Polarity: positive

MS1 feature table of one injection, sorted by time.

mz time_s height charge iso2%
175.059 428 7.4e0 - -
382.150 428 1.9e1 - -
139.993 428 1.7e1 - -
360.283 429 4.1e1 - -
257.196 429 3.7e1 - -
171.996 429 9.1e0 - -
150.147 429 4.1e0 - -
100.510 430 1.5e1 - -
163.042 430 1.4e1 - -
167.143 430 7.1e0 - -
113.018 430 6.1e0 - -
311.218 431 1.8e1 - -
135.125 432 1.2e1 - -
201.015 432 4.6e1 - -
319.980 432 1.4e1 - -
159.971 432 1.1e1 - -
140.962 432 8.5e0 - -
112.519 433 7.4e0 - -
1048.243 433 9.1e0 - -
107.082 433 5.1e0 - -
112.018 435 3.6e1 - -
111.985 435 2.4e1 - -
185.989 436 1.8e1 - -
211.137 436 3.1e1 - -
111.522 436 1.3e1 - -
182.991 437 3.2e1 - -
117.965 438 9.1e0 - -
182.986 439 4.0e1 - -
115.968 439 1.7e1 - -
114.974 439 9.1e0 - -
127.973 440 4.1e0 - -
137.967 440 7.1e0 - -
242.894 440 5.1e0 - -
142.962 441 1.4e1 - -
241.889 441 1.4e1 - -
110.523 441 5.1e0 - -
112.021 442 4.1e1 - -
473.134 442 1.4e1 - -
127.042 442 1.2e1 - -
154.999 443 4.1e1 - -
